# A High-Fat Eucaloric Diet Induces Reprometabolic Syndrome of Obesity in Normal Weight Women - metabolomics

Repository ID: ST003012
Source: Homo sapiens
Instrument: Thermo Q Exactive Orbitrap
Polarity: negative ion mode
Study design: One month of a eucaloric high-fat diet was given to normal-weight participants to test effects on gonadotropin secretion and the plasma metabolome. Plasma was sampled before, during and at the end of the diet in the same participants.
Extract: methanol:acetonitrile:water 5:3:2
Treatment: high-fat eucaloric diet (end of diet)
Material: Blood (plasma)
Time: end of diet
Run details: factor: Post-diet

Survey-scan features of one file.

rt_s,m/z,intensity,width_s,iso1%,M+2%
41,131.943,4.7e4,3,-,-
41,161.099,4.5e4,5,-,-
41,221.082,4.4e4,2,-,-
41,237.015,4.2e4,3,-,-
41,178.972,4.2e4,2,-,-
41,134.046,4.2e4,2,-,-
41,403.926,4.1e4,5,-,-
41,149.060,3.9e4,2,-,-
41,93.000,3.8e4,3,-,-
41,132.945,3.3e4,5,-,-
41,176.993,3.3e4,3,-,-
41,101.932,3.2e4,3,-,-
41,169.017,2.9e4,3,-,-
41,98.955,2.9e4,20,-,-
41,108.055,2.6e4,3,-,-
41,159.938,2.6e4,5,-,-
41,239.023,2.6e4,3,-,-
41,67.029,2.5e4,5,-,-
41,110.071,2.5e4,4,-,-
41,116.920,2.5e4,10,-,-
41,351.998,2.5e4,4,-,-
41,174.076,2.4e4,6,-,-
41,244.998,2.2e4,3,-,-
42,108.995,3.7e5,6,-,-
42,85.039,2.1e5,10,-,-
42,116.971,1.0e5,3,-,-
42,150.066,7.8e4,4,-,-
42,92.927,7.3e4,5,-,-
42,158.892,7.0e4,53,-,-
42,142.995,4.2e4,4,-,-
42,129.066,3.9e4,14,-,-
42,111.007,3.8e4,4,-,-
42,125.071,3.8e4,3,-,-
42,152.886,3.6e4,8,-,-
42,79.029,3.5e4,7,-,-
42,118.968,3.3e4,2,-,-
42,99.055,3.1e4,7,-,-
42,92.973,3.0e4,5,-,-
42,153.066,2.9e4,6,-,-
42,128.971,2.7e4,2,-,-
42,162.066,2.7e4,5,-,-
42,81.044,2.5e4,4,-,-
42,215.010,2.3e4,7,-,-
42,156.924,2.2e4,3,-,-
42,142.061,2.0e4,15,-,-
42,99.005,1.2e5,11,-,-
42,105.044,6.1e4,9,-,-
42,138.986,3.3e4,4,-,-
42,117.003,2.2e4,10,-,-
42,110.992,2.0e4,4,-,-
42,126.066,1.8e4,8,-,-
43,144.915,2.6e4,4,-,-
43,238.913,1.8e4,3,-,-
43,187.009,4.0e4,10,-,-
43,198.954,3.5e4,5,-,-
43,159.014,2.3e4,2,-,-
43,176.043,1.1e5,10,-,-
43,186.973,4.1e4,6,-,-
43,197.054,3.2e4,7,-,-
43,325.982,2.6e4,4,-,-
43,316.890,2.4e4,8,-,-
43,194.981,2.3e4,8,-,-
43,330.919,1.6e4,2,-,-
44,148.988,6.5e4,5,-,-
44,74.960,4.5e4,19,-,-
44,403.959,1.7e4,8,-,-
45,461.965,2.0e4,14,-,-
45,236.992,1.6e4,14,-,-
45,96.976,1.1e5,8,-,-
45,217.854,3.5e4,18,-,-
45,214.859,1.7e4,17,-,-
46,196.902,4.3e4,15,-,-
47,195.905,2.0e5,40,9,-
47,216.853,1.5e5,23,-,-
47,192.911,6.7e4,41,-,-
47,294.831,6.2e4,13,32,-
47,168.910,2.7e4,9,-,-
47,152.970,2.1e4,8,-,-
47,200.858,1.8e4,10,-,-
48,222.976,2.8e4,15,-,-
49,174.946,1.4e5,19,-,-
49,226.075,3.8e4,6,-,-
49,196.894,3.1e4,16,-,-
49,239.871,2.5e4,42,-,-
49,242.873,2.3e4,43,-,-
49,184.072,1.6e4,14,-,-
49,214.939,1.6e4,42,-,-
50,132.922,1.9e5,16,-,-
50,168.077,1.3e5,13,8,21
50,152.938,6.8e4,39,-,-
50,234.976,5.4e4,46,-,-
50,198.074,4.2e4,6,-,-
50,234.872,3.7e4,44,-,-
50,236.870,2.4e4,43,-,-
50,212.090,2.0e4,5,-,-
50,210.901,1.7e4,7,-,-
50,95.979,2.2e5,45,-,-
50,96.976,1.5e5,13,-,-
50,196.885,2.8e4,38,-,-
50,66.008,2.8e4,49,-,-
50,133.922,2.6e4,12,-,-
50,161.011,2.3e4,9,-,-
50,210.921,2.3e4,41,-,-
50,116.924,4.6e4,9,-,-
50,208.961,2.5e4,21,-,-
51,174.886,4.1e4,19,-,-
51,364.098,2.6e4,6,-,-
51,116.961,2.1e4,9,-,-
52,167.045,1.6e4,5,-,-
53,240.871,6.3e4,44,-,-
55,212.002,7.1e4,8,-,-
55,130.956,5.7e4,27,-,-
55,94.003,2.6e4,45,-,-
56,230.916,1.9e4,41,-,-
56,118.926,2.1e5,22,-,-
56,116.924,4.7e4,6,-,-
56,174.055,3.1e4,7,-,-
56,90.008,2.8e4,45,-,-
59,221.958,3.2e4,47,-,-
60,153.018,2.3e4,6,-,-
62,118.926,1.9e5,3,-,-
62,163.952,1.9e4,42,-,-
64,167.046,1.8e4,34,-,-
64,207.942,1.7e4,37,-,-
65,114.933,4.4e5,46,-,-
65,118.926,2.5e5,2,-,-
65,173.957,2.2e5,40,-,-
65,141.029,7.8e4,40,-,-
65,93.008,6.6e4,34,-,-
65,127.014,5.7e4,39,-,-
65,165.041,5.0e4,13,-,-
65,257.925,4.5e4,38,-,-
65,237.871,4.1e4,46,-,-
65,116.024,4.0e4,28,-,-
65,153.030,3.9e4,46,-,-
65,144.922,3.8e4,39,-,-
65,145.051,3.5e4,20,-,-
65,133.040,3.4e4,13,-,-
65,114.030,3.1e4,56,-,-
65,156.040,3.1e4,37,-,-
65,162.066,3.0e4,9,-,-
65,159.040,2.9e4,26,-,-
65,113.071,2.9e4,13,-,-
65,109.003,2.7e4,38,-,-
65,142.025,2.6e4,43,-,-
65,180.041,2.3e4,38,-,-
65,140.034,2.2e4,34,-,-
65,112.014,2.1e4,46,-,-
65,167.057,2.1e4,14,-,-
65,123.038,2.1e4,15,-,-
65,160.051,2.1e4,32,-,-
65,131.035,2.0e4,9,-,-
65,210.900,2.0e4,7,-,-
65,189.078,2.0e4,30,-,-
65,161.913,1.9e4,36,-,-
65,126.038,1.9e4,25,-,-
65,222.956,1.8e4,16,-,-
65,153.041,1.8e4,29,-,-
65,206.944,1.7e4,39,-,-
65,157.051,1.6e4,24,-,-
65,160.938,2.2e4,38,-,-
66,87.027,2.0e4,43,-,-
67,130.013,2.4e4,37,-,-
67,171.040,2.0e4,40,-,-
67,118.926,2.2e5,20,-,-
67,232.979,8.6e4,40,-,-
67,158.938,6.6e4,37,-,-
67,238.870,4.6e4,44,-,-
67,243.909,4.0e4,33,-,-
67,124.014,3.7e4,35,-,-
67,107.035,3.4e4,32,-,-
67,208.934,3.0e4,38,-,-
67,310.903,2.8e4,29,-,-
67,142.982,2.5e4,45,-,-
67,136.014,2.4e4,38,-,-
67,271.941,2.3e4,41,-,-
67,211.919,2.1e4,40,-,-
67,196.905,1.9e4,34,-,-
67,157.005,1.9e4,48,-,-
67,292.892,1.8e4,31,-,-
67,123.030,1.7e4,28,-,-
67,93.027,1.7e4,38,-,-
67,145.024,1.7e4,33,-,-
68,220.960,3.8e4,44,-,-
69,168.041,3.4e4,39,-,-
69,134.896,2.3e4,5,-,-
69,293.892,1.9e4,28,-,-
69,100.003,1.1e5,39,-,-
69,115.014,6.0e4,39,-,-
69,112.003,5.4e4,37,-,-
69,117.029,4.3e4,38,-,-
69,194.057,2.1e4,24,-,-
69,116.924,4.9e4,5,-,-
69,232.059,3.0e4,12,-,-
69,260.060,2.7e4,12,-,-
69,204.063,2.5e4,11,-,-
69,154.025,2.0e4,27,-,-
69,84.021,2.0e4,44,-,-
70,149.035,2.4e4,24,-,-
70,147.044,2.6e4,12,-,-
